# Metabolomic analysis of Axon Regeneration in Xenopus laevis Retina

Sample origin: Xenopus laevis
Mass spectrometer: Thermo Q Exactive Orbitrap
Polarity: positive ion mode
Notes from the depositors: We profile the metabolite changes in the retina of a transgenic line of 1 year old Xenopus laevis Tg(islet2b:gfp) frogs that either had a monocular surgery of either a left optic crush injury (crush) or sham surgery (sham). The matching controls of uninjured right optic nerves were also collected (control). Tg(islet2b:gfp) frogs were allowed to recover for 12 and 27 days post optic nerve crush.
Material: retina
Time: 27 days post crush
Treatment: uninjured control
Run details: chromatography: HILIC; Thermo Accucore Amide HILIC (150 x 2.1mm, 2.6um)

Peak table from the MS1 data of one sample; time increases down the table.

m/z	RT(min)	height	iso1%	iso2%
271.2735	4.09	1.7e5	-	-
836.5200	4.09	1.6e5	57	-
300.2007	4.09	1.5e5	-	-
664.4608	4.09	1.4e5	-	-
532.3827	4.09	1.4e5	-	-
476.3054	4.09	1.4e5	-	-
388.2528	4.09	1.4e5	-	-
159.1124	4.09	1.3e5	-	-
488.3567	4.09	1.3e5	-	-
166.1222	4.09	1.3e5	-	-
313.3203	4.09	1.3e5	-	-
348.2093	4.09	1.2e5	-	-
572.2869	4.13	3.3e5	-	-
317.2789	4.13	1.4e5	-	-
127.0864	4.13	1.2e5	-	-
184.1440	4.13	1.2e5	-	-
91.1135	4.18	4.1e5	-	-
80.0499	4.18	3.8e5	-	-
131.0813	4.20	3.0e5	-	-
124.0967	4.20	2.0e5	-	-
572.2970	4.20	1.8e5	-	-
222.1694	4.22	5.6e5	13	-
295.1280	4.23	1.0e6	18	-
626.3911	4.23	7.2e5	42	-
141.1019	4.23	4.3e5	-	-
580.4070	4.23	2.9e5	39	-
130.0973	4.23	1.3e5	-	-
552.3756	4.25	2.1e5	-	-
554.3915	4.25	1.9e5	-	-
87.0557	4.27	1.4e5	-	-
210.1093	4.29	4.0e5	-	-
83.0685	4.29	1.3e5	-	-
83.0619	4.30	8.3e5	-	-
485.3570	4.30	3.8e5	-	-
83.0564	4.30	2.9e5	-	-
157.0968	4.30	2.5e5	-	-
521.3335	4.30	2.5e5	-	-
83.0689	4.30	1.8e5	-	-
337.1453	4.34	1.4e6	21	-
100.0872	4.34	1.1e6	5	-
97.0763	4.34	9.6e5	-	-
117.1135	4.34	8.8e5	-	-
246.2057	4.34	8.1e5	14	-
254.1591	4.34	7.1e5	13	-
296.2091	4.34	7.0e5	16	30
168.1127	4.34	5.6e5	-	-
115.0866	4.34	4.0e5	-	-
322.2400	4.34	3.5e5	-	-
146.1172	4.34	3.2e5	-	-
99.0919	4.34	2.5e5	-	-
130.1225	4.34	2.3e5	-	-
160.1328	4.34	2.3e5	-	-
212.1519	4.34	2.1e5	-	-
224.1751	4.34	1.9e5	-	-
184.0728	4.34	1.4e5	-	-
123.0916	4.34	1.3e5	-	-
218.1857	4.34	1.2e5	-	-
246.1693	4.36	1.5e5	-	-
427.2447	4.44	1.2e5	-	-
74.0606	4.46	5.1e5	-	-
84.0811	4.46	2.1e5	-	-
114.0914	4.48	1.2e5	-	-
232.1149	4.51	2.7e5	-	-
206.0770	4.51	1.6e5	-	-
129.1021	4.53	9.6e5	8	-
90.0917	4.53	6.9e5	6	-
521.3337	4.53	4.4e5	32	32
160.0964	4.53	2.1e5	-	-
165.0505	4.53	2.1e5	-	-
112.0758	4.53	1.3e5	-	-
205.0967	4.55	1.4e6	11	-
196.0034	4.55	1.4e6	7	-
125.1072	4.55	1.4e6	8	-
241.0489	4.55	1.2e6	9	-
278.0663	4.55	9.8e5	33	-
244.0921	4.55	7.9e5	10	-
134.1173	4.55	5.9e5	-	-
131.0813	4.55	5.3e5	-	-
181.0280	4.55	5.0e5	-	-
168.1258	4.55	4.9e5	-	-
485.3571	4.55	4.7e5	25	-
157.0968	4.55	4.2e5	-	-
222.0544	4.55	3.9e5	-	-
101.0711	4.55	3.8e5	-	-
237.0298	4.55	3.4e5	-	-
225.0714	4.55	3.1e5	15	13
243.1823	4.55	3.0e5	21	-
139.0863	4.55	2.7e5	-	-
208.1439	4.55	2.7e5	-	-
196.1440	4.55	2.6e5	-	-
169.1331	4.55	2.6e5	-	-
352.1814	4.55	2.5e5	-	-
200.0225	4.55	2.2e5	-	-
296.2423	4.55	2.2e5	-	-
384.7708	4.55	2.0e5	45	-
178.1069	4.55	2.0e5	-	-
260.0434	4.55	1.8e5	-	-
170.1229	4.55	1.7e5	-	-
256.0243	4.55	1.7e5	-	-
154.0850	4.55	1.6e5	-	-
